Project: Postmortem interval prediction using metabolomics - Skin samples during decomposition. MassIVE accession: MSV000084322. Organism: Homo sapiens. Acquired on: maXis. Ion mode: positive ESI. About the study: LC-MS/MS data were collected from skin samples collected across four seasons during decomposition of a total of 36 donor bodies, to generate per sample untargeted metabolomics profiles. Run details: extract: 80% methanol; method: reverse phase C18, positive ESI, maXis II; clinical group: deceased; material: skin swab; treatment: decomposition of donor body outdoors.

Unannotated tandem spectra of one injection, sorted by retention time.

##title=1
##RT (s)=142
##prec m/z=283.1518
ProductMz|Rel. Int. (%)
85.106|15.0
109.105|15.9
129.091|20.5
139.106|26.7
167.114|13.4
171.127|15.7
181.023|13.6
183.105|14.2
185.158|19.6
233.070|16.9
247.220|15.5
247.246|13.4
253.095|14.0
265.225|15.7
265.257|13.4
281.140|63.9
281.191|13.4
283.150|100.0
END

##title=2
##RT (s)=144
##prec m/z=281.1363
ProductMz|Rel. Int. (%)
83.077|25.1
97.037|19.6
111.114|20.9
124.091|35.1
139.049|33.4
151.073|19.6
156.007|23.5
157.156|23.5
188.032|19.3
204.047|32.8
205.113|22.5
217.076|22.8
259.033|29.3
262.130|21.2
265.134|24.8
279.088|100.0
279.126|36.0
279.222|27.0
END

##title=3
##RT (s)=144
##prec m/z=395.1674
ProductMz|Rel. Int. (%)
139.040|2.3
167.079|2.6
189.039|2.3
195.054|2.8
207.104|2.3
207.966|2.5
209.076|35.1
209.123|2.4
210.077|4.1
211.095|4.5
212.015|2.4
227.090|2.5
251.072|2.3
268.120|2.4
337.037|3.2
379.063|4.3
393.113|8.2
393.210|100.0
END

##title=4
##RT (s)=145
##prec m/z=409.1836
ProductMz|Rel. Int. (%)
146.060|56.5
163.062|53.7
181.120|41.7
203.054|69.4
221.082|50.9
225.119|100.0
229.121|87.9
233.051|44.4
267.059|41.7
294.062|46.3
302.966|50.0
305.147|46.3
323.108|56.5
349.128|53.7
354.230|40.7
385.040|48.1
407.101|69.4
407.197|74.1
END

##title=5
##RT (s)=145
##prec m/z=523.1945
ProductMz|Rel. Int. (%)
141.044|7.7
149.057|8.7
195.110|7.5
209.080|7.7
283.152|21.5
331.979|8.7
337.105|100.0
337.181|7.3
338.089|17.5
338.110|22.5
365.142|21.1
374.259|8.0
388.192|9.3
391.074|11.0
415.039|9.2
489.474|8.2
503.008|8.2
507.165|11.6
END

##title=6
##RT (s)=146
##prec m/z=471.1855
ProductMz|Rel. Int. (%)
86.086|7.1
163.081|9.5
167.049|5.0
181.046|8.4
189.047|5.8
202.012|7.6
210.098|5.9
233.072|13.1
243.084|14.9
249.079|6.5
261.100|17.2
264.067|5.5
283.063|5.6
299.188|7.2
433.123|6.1
441.163|8.6
469.166|7.1
471.186|100.0
END

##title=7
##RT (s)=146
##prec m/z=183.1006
ProductMz|Rel. Int. (%)
85.097|4.4
100.050|9.6
109.089|11.4
127.074|14.2
142.057|5.4
148.976|24.1
159.944|13.0
159.967|12.7
160.952|11.1
165.057|15.8
165.088|18.1
168.045|13.5
177.978|11.7
178.956|9.8
183.099|100.0
END

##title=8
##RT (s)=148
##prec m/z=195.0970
ProductMz|Rel. Int. (%)
110.062|100.0
133.077|92.5
177.084|80.6
END

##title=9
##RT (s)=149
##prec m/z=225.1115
ProductMz|Rel. Int. (%)
141.987|9.3
147.120|8.5
149.079|10.4
151.065|14.9
160.997|7.5
161.058|10.6
161.129|10.8
162.126|8.1
180.148|2.7
182.986|12.0
207.108|10.4
208.134|7.9
209.156|6.6
223.127|7.5
225.110|100.0
END

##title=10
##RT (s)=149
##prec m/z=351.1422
ProductMz|Rel. Int. (%)
172.127|28.5
181.081|23.5
189.063|24.9
192.083|23.1
209.096|24.0
239.075|24.4
240.115|24.9
255.096|24.4
283.054|37.1
284.102|65.6
315.089|32.6
315.111|27.6
319.082|25.3
333.115|34.8
334.122|25.8
349.165|29.4
349.188|51.6
351.140|100.0
END

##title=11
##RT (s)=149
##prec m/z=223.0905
ProductMz|Rel. Int. (%)
177.090|76.9
189.049|49.2
200.967|100.0
207.080|66.1
207.133|73.8
207.196|76.9
END

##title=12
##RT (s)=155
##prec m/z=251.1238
ProductMz|Rel. Int. (%)
105.031|20.5
109.057|12.1
149.083|10.7
149.095|9.5
168.110|7.1
176.094|8.2
190.145|9.1
197.039|9.3
208.133|6.1
214.101|8.8
232.119|5.0
238.098|7.3
244.152|8.6
251.122|100.0
END

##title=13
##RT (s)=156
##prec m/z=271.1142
ProductMz|Rel. Int. (%)
81.068|3.8
99.045|5.3
105.063|3.2
135.082|4.8
143.117|5.9
160.990|4.5
165.051|5.9
167.147|4.5
211.089|4.8
211.193|3.4
213.065|5.1
229.006|5.6
237.099|3.2
247.016|16.3
249.085|5.9
251.016|3.7
251.116|4.0
271.111|100.0
END

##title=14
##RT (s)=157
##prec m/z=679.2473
ProductMz|Rel. Int. (%)
337.104|45.0
338.110|7.6
365.134|100.0
366.136|19.3
367.149|3.8
END

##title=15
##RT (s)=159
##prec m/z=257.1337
ProductMz|Rel. Int. (%)
112.065|4.3
119.074|6.6
141.082|4.1
163.076|6.2
165.094|6.0
173.096|5.9
178.095|4.3
197.072|7.1
206.980|4.2
210.106|4.2
217.081|5.1
219.199|4.5
222.085|5.8
223.132|10.2
233.032|7.0
239.175|4.9
241.080|5.3
257.135|100.0
END

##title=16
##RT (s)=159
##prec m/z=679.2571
ProductMz|Rel. Int. (%)
337.104|44.8
338.110|14.4
365.019|2.5
365.135|100.0
366.140|24.9
367.138|2.3
END

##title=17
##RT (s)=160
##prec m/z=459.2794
ProductMz|Rel. Int. (%)
89.062|56.1
99.047|15.9
105.023|16.2
133.088|100.0
134.089|16.4
177.103|48.8
208.097|15.1
233.084|47.2
239.154|20.8
245.080|14.6
267.161|26.4
283.170|26.2
295.139|15.9
299.064|23.5
317.091|15.1
327.194|27.8
415.255|16.4
457.195|18.6
END

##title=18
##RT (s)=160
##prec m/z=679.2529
ProductMz|Rel. Int. (%)
337.020|2.6
337.103|57.8
338.074|5.6
338.108|8.2
339.107|3.1
365.133|100.0
366.066|3.0
366.130|27.1
367.103|2.7
367.139|4.0
END

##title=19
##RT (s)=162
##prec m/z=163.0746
ProductMz|Rel. Int. (%)
95.047|9.8
105.018|11.9
105.037|26.5
126.099|6.2
163.073|100.0
END

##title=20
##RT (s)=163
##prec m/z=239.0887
ProductMz|Rel. Int. (%)
95.070|33.6
101.060|17.7
123.076|23.6
139.076|18.1
159.107|14.0
162.097|12.2
163.079|59.8
164.084|17.0
175.093|18.1
175.114|17.0
177.119|18.1
179.100|12.9
215.029|13.6
217.043|11.8
217.069|24.7
220.101|18.1
237.051|15.9
239.086|100.0
END

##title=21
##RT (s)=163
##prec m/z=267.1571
ProductMz|Rel. Int. (%)
159.066|6.2
165.083|4.8
171.099|4.0
173.053|4.3
187.086|5.5
191.019|3.9
205.086|3.4
209.121|3.9
216.069|3.7
233.066|3.7
249.002|3.7
249.079|5.1
249.100|9.3
249.160|5.1
250.109|12.8
265.147|4.2
265.220|4.9
267.155|100.0
END

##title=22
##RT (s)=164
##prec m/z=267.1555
ProductMz|Rel. Int. (%)
97.069|3.5
99.110|6.5
146.067|4.0
147.113|5.3
165.020|3.7
169.111|3.6
175.065|4.3
191.031|4.1
191.109|5.0
206.125|4.5
209.113|4.2
220.100|3.4
232.171|3.4
237.042|6.7
249.111|9.5
251.111|3.5
252.097|3.5
267.156|100.0
END

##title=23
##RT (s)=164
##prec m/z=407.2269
ProductMz|Rel. Int. (%)
105.037|6.3
106.039|4.9
125.065|5.7
149.049|5.6
163.075|5.3
191.145|4.6
195.088|5.7
235.075|4.6
237.100|7.0
245.047|5.0
261.088|7.3
273.085|4.8
289.975|4.7
291.112|5.6
337.105|5.6
379.083|5.3
405.044|6.5
407.223|100.0
END

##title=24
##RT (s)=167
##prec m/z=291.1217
ProductMz|Rel. Int. (%)
99.079|100.0
119.045|26.2
121.067|45.2
147.080|44.0
171.123|85.7
176.154|60.7
188.086|58.3
191.078|40.5
195.137|79.8
209.042|59.5
226.058|42.9
237.083|31.0
249.124|47.6
249.152|48.8
257.052|83.3
267.012|47.6
272.146|88.1
289.105|41.7
END

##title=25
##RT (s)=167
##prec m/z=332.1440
ProductMz|Rel. Int. (%)
99.050|8.4
149.057|100.0
150.059|11.5
157.076|9.0
160.974|7.4
173.133|8.0
195.007|9.3
197.012|7.0
207.145|9.5
209.120|13.5
211.066|7.1
217.079|8.9
276.182|10.8
295.082|8.7
295.173|8.7
298.168|7.3
313.280|8.0
315.127|9.5
END

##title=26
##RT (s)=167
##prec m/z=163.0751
ProductMz|Rel. Int. (%)
105.018|13.1
105.031|13.8
131.039|11.4
163.078|100.0
END

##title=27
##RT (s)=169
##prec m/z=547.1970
ProductMz|Rel. Int. (%)
115.021|2.9
133.044|2.3
167.945|2.7
233.081|12.5
234.078|2.7
249.111|4.4
266.125|2.5
267.142|2.3
277.071|2.6
291.106|2.5
305.092|3.8
337.104|100.0
338.108|11.6
339.107|3.4
339.173|2.3
341.130|2.3
365.128|4.4
395.173|2.3
END

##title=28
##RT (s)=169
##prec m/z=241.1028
ProductMz|Rel. Int. (%)
99.040|12.7
100.893|7.7
107.052|7.2
113.052|8.6
125.083|12.5
137.101|8.1
143.064|7.8
146.102|10.6
159.105|11.3
163.117|7.7
167.112|7.5
183.094|21.8
189.127|9.7
199.097|9.4
223.082|11.7
223.131|9.9
223.163|10.8
241.102|100.0
END

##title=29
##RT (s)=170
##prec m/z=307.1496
ProductMz|Rel. Int. (%)
107.088|10.2
109.029|13.7
113.057|17.5
149.088|12.9
174.979|7.6
175.114|9.3
177.085|9.3
203.121|10.2
227.085|13.5
230.137|8.7
232.048|8.0
260.216|8.0
274.007|10.8
291.164|9.9
305.088|12.3
305.128|19.2
305.229|9.9
307.151|100.0
END

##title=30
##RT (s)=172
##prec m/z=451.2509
ProductMz|Rel. Int. (%)
106.028|8.5
137.066|7.8
155.073|7.6
177.049|8.4
193.129|8.9
198.115|8.1
207.058|7.2
209.151|9.3
230.068|8.0
239.116|7.3
241.076|8.1
247.091|7.8
265.163|8.8
280.091|10.5
291.120|8.9
313.084|11.8
325.123|8.6
451.249|100.0
END
